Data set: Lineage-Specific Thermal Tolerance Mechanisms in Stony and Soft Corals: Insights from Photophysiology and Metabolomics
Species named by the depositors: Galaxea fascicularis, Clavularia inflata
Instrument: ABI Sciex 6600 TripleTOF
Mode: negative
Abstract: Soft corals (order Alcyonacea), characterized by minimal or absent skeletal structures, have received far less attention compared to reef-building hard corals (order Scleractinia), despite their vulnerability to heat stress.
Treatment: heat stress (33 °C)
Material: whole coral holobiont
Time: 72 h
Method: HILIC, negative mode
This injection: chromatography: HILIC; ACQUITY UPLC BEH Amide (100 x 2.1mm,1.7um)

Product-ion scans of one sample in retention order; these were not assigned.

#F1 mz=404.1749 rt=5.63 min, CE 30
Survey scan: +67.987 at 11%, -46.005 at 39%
**15 to 50%** 130.063 255.115 145.063
**over 50%** 360.160 316.123

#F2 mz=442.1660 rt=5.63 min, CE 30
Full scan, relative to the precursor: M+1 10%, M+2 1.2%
**15 to 50%** 130.061 149.049 130.074
**over 50%** 88.040 233.071 131.035

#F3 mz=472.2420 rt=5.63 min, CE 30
**15 to 50%** 442.235
**over 50%** 130.091 196.068 257.162 437.202 227.107

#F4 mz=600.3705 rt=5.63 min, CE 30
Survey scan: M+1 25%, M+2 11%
**15 to 50%** 556.346
**over 50%** 600.372

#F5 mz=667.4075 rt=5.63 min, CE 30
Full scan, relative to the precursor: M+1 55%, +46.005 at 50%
**up to 15%** 667.341
**over 50%** 667.411

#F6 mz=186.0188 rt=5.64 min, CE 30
**over 50%** 88.040

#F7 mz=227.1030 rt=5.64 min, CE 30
**up to 15%** 122.999
**15 to 50%** 59.019
**over 50%** 121.032

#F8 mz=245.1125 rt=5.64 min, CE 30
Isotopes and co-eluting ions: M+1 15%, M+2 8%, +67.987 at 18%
**15 to 50%** 140.108 113.036 114.090
**over 50%** 140.075 130.090

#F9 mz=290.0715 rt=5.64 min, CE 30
**15 to 50%** 59.016 41.015 70.034
**over 50%** 70.029 128.037

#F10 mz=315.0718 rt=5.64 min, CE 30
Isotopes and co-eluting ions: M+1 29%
**up to 15%** 61.990
**15 to 50%** 153.064
**over 50%** 255.235 153.048

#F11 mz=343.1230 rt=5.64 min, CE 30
**up to 15%** 228.133
**15 to 50%** 199.056 283.259
**over 50%** 224.111 299.248

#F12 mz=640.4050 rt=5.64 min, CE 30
**over 50%** 640.403 610.390

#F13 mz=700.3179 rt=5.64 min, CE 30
**up to 15%** 656.291 656.279
**over 50%** 700.321

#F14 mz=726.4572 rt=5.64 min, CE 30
**over 50%** 283.104

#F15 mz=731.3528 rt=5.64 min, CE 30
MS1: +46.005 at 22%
**up to 15%** 731.398
**over 50%** 731.332 731.364

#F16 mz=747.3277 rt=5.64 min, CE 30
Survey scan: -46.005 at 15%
**up to 15%** 568.226 729.350 729.367
**15 to 50%** 729.322
**over 50%** 747.328

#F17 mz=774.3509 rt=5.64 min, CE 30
**up to 15%** 774.292 774.464
**over 50%** 774.344

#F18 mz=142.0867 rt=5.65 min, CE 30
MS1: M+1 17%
**over 50%** 59.013

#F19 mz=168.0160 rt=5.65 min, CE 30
**over 50%** 41.014

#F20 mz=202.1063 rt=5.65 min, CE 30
**over 50%** 59.014

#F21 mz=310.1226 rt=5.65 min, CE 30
**15 to 50%** 130.060
**over 50%** 88.040 130.049

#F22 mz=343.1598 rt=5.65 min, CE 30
**up to 15%** 59.014
**15 to 50%** 74.028
**over 50%** 145.101 299.236 228.130

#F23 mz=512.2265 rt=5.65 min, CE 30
**15 to 50%** 455.300
**over 50%** 485.299 159.072 130.060

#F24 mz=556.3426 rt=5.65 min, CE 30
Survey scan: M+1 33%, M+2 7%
**up to 15%** 299.201 325.218
**over 50%** 556.340

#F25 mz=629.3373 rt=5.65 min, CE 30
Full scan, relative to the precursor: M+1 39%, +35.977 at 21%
**up to 15%** 585.308 585.378
**15 to 50%** 541.327 611.324 513.293
**over 50%** 629.340

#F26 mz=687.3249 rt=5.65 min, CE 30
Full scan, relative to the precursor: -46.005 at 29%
**over 50%** 669.308 657.320

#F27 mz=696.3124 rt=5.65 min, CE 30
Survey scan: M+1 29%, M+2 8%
**up to 15%** 632.300 632.326 681.284 579.237 350.156 515.220
**over 50%** 696.309

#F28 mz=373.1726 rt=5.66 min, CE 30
**15 to 50%** 319.080
**over 50%** 329.148 171.075 59.011

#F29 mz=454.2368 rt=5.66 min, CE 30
**up to 15%** 88.036
**15 to 50%** 412.216
**over 50%** 275.072 130.063

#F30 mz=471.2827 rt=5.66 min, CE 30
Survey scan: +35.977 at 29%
**15 to 50%** 130.057 118.044
**over 50%** 471.288

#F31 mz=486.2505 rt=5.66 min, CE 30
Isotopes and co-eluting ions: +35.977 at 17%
**15 to 50%** 241.074
**over 50%** 442.275

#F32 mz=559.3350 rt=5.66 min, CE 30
**15 to 50%** 471.303 541.267 515.244 469.210
**over 50%** 559.329 515.311

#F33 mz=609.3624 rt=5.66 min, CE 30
**up to 15%** 565.320
**15 to 50%** 609.356
**over 50%** 565.340

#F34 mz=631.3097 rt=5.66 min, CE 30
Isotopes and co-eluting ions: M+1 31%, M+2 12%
**15 to 50%** 631.384 631.338 631.234
**over 50%** 631.298

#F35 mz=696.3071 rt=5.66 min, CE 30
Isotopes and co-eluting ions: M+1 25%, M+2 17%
**up to 15%** 632.327
**over 50%** 696.312

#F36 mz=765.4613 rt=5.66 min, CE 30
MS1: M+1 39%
**up to 15%** 735.438
**over 50%** 765.456

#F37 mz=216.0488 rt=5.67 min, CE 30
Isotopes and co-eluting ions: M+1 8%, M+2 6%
**up to 15%** 61.987
**over 50%** 99.006 136.977 74.025 59.017

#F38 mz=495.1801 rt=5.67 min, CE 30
**up to 15%** 465.173 60.997
**over 50%** 495.181

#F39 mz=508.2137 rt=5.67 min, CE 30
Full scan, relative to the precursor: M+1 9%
**over 50%** 157.097

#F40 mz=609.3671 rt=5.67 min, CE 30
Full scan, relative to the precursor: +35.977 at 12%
**15 to 50%** 609.367
**over 50%** 565.348

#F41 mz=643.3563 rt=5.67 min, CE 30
**15 to 50%** 643.351 643.395
**over 50%** 643.307

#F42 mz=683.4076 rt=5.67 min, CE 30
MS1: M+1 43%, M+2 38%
**15 to 50%** 683.361 683.446
**over 50%** 683.396 683.421

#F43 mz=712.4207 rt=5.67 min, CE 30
**up to 15%** 59.012
**over 50%** 685.303 685.402

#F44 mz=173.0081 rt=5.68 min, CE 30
**up to 15%** 116.948 83.010 67.019
**15 to 50%** 111.005
**over 50%** 136.934

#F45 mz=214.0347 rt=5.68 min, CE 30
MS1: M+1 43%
**15 to 50%** 152.042
**over 50%** 118.052 74.024 128.036

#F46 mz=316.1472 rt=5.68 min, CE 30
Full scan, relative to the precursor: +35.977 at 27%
**15 to 50%** 130.088
**over 50%** 193.135 281.108 88.041

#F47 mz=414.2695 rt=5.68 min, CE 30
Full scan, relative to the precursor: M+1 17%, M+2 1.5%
**up to 15%** 242.192 143.116 327.160 283.171 144.116 84.005 138.057
**15 to 50%** 370.278
**over 50%** 414.270

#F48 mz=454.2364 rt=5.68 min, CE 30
**over 50%** 275.066 88.038

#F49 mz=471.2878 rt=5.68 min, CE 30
**up to 15%** 172.109 130.086 325.182
**over 50%** 471.291

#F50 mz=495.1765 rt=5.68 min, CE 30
**up to 15%** 465.188 421.189 284.101
**15 to 50%** 477.167 255.154
**over 50%** 495.181

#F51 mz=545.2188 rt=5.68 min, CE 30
**up to 15%** 203.055
**over 50%** 545.219 515.206 515.302 400.176

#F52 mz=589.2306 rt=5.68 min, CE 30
**up to 15%** 589.186
**15 to 50%** 589.307
**over 50%** 589.243

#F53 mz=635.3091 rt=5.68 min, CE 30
**15 to 50%** 635.317
**over 50%** 635.278

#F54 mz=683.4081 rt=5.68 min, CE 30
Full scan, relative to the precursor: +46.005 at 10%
**over 50%** 683.409

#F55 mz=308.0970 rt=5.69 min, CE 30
**over 50%** 112.041

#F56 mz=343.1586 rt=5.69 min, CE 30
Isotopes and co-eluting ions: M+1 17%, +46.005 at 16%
**up to 15%** 57.974
**15 to 50%** 255.136 73.032 184.071 145.094 256.125
**over 50%** 228.144 228.137 256.136 299.247

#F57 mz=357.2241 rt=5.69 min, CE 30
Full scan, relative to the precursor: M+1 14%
**15 to 50%** 59.015 183.112
**over 50%** 173.098 271.215

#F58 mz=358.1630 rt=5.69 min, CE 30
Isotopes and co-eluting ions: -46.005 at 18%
**15 to 50%** 61.991 157.100
**over 50%** 113.108

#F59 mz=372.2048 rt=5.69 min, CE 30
**up to 15%** 157.110 157.095
**15 to 50%** 214.151 258.149 73.041
**over 50%** 271.179 187.107

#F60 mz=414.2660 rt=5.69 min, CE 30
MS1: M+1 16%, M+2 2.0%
**up to 15%** 351.169 370.281 115.088 226.157 384.180
**15 to 50%** 130.084 242.187 299.177 144.115
**over 50%** 414.267

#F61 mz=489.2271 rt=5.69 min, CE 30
**up to 15%** 59.014 427.192
**15 to 50%** 231.105
**over 50%** 489.234 445.205

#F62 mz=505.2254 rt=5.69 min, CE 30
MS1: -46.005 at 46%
**15 to 50%** 457.231
**over 50%** 445.195

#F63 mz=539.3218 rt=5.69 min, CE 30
**15 to 50%** 255.152
**over 50%** 539.318

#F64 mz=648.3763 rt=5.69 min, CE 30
**over 50%** 588.199

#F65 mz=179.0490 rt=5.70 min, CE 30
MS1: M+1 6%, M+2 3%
**up to 15%** 76.969 61.986
**15 to 50%** 90.969
**over 50%** 59.014

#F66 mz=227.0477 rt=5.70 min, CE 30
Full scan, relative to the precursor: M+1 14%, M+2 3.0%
**15 to 50%** 135.053 128.041
**over 50%** 131.048 102.057 59.016

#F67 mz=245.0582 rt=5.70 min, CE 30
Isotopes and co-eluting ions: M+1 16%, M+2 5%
**15 to 50%** 179.053 130.078 130.087 109.011 135.065
**over 50%** 138.948 46.996 135.054 109.040

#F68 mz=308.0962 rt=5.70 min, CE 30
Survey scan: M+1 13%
**15 to 50%** 101.021 59.013 58.032 130.046
**over 50%** 119.033 278.082 128.034 202.067 100.040 236.071

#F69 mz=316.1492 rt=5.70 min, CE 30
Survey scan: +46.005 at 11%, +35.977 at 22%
**15 to 50%** 183.117 256.229
**over 50%** 193.135

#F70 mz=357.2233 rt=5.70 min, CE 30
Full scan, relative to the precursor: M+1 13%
**15 to 50%** 271.215 173.104 41.016
**over 50%** 59.014 131.084

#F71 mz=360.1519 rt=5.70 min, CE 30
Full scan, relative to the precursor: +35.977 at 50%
**over 50%** 286.157 144.077 174.089 141.066

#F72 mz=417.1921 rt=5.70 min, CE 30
**up to 15%** 59.012
**over 50%** 338.128 338.143

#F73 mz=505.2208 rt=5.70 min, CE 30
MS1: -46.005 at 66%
**15 to 50%** 414.194
**over 50%** 445.204 457.194

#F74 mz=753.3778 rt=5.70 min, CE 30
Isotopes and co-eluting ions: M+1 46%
**up to 15%** 753.472 753.271 753.349 753.320
**over 50%** 753.395

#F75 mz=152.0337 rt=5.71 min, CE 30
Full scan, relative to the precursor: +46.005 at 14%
**up to 15%** 64.020 41.002 135.029 107.012
**15 to 50%** 124.018 124.043 123.013 152.037 150.028
**over 50%** 109.016

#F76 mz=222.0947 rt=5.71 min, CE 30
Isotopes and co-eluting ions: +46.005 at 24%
**up to 15%** 73.029 59.013 87.008
**15 to 50%** 58.006 57.034
**over 50%** 60.993

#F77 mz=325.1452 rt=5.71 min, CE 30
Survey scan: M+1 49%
**15 to 50%** 280.132
**over 50%** 94.027 59.014

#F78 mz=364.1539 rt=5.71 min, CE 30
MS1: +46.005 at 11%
**up to 15%** 128.036
**15 to 50%** 164.076 146.079 245.108 214.092
**over 50%** 157.095 157.059

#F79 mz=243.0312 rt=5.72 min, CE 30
**up to 15%** 116.950
**15 to 50%** 122.978 125.025
**over 50%** 59.013 80.964

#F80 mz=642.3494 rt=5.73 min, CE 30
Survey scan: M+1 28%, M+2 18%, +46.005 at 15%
**up to 15%** 494.236 598.307 598.391
**15 to 50%** 624.347
**over 50%** 642.357

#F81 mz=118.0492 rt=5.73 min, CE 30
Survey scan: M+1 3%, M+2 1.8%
**over 50%** 74.023

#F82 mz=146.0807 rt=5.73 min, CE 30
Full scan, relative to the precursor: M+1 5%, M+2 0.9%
**over 50%** 41.007

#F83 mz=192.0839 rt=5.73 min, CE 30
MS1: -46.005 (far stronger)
**over 50%** 60.993

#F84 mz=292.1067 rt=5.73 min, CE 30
**over 50%** 144.983

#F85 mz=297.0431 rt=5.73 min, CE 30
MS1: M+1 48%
**15 to 50%** 279.046 297.046
**over 50%** 235.042

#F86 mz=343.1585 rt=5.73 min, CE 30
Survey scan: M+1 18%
**up to 15%** 61.990
**15 to 50%** 59.014 257.203 228.144 201.011 157.054
**over 50%** 283.279 256.125

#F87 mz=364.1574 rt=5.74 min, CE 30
**15 to 50%** 157.097 59.015
**over 50%** 157.062

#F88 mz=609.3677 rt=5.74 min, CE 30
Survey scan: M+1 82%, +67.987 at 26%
**over 50%** 565.344 609.364

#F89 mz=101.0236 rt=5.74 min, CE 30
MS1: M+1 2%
**over 50%** 56.991

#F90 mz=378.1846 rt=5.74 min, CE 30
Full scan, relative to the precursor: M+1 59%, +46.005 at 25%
**up to 15%** 59.016
**15 to 50%** 113.107 217.006
**over 50%** 157.096

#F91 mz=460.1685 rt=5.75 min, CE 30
**up to 15%** 161.046
**15 to 50%** 203.079 314.114 275.071
**over 50%** 118.050

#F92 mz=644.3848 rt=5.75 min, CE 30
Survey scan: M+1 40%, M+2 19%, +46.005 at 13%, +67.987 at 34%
**15 to 50%** 614.297 600.395 600.351
**over 50%** 614.387 626.360

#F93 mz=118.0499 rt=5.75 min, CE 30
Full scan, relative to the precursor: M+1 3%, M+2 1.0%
**over 50%** 74.031

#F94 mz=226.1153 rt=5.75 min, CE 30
**15 to 50%** 123.059 81.050
**over 50%** 130.054 108.032

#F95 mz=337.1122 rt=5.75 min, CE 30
**up to 15%** 157.050 174.023
**15 to 50%** 174.013 157.015 277.057
**over 50%** 157.061

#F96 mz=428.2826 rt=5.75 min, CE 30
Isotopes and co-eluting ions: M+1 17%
**up to 15%** 157.056 128.036
**15 to 50%** 144.113 145.095 116.073
**over 50%** 428.286

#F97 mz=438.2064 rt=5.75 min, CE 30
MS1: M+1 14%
**up to 15%** 157.058 284.129 249.122 173.104 173.088
**15 to 50%** 153.077
**over 50%** 438.211

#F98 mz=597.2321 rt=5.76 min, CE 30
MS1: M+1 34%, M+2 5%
**15 to 50%** 553.347 582.231 533.247
**over 50%** 489.247 526.293

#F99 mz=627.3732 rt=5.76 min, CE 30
**15 to 50%** 583.379
**over 50%** 627.378

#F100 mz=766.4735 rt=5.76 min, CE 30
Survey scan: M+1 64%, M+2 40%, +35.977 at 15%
**up to 15%** 766.384
**over 50%** 766.486
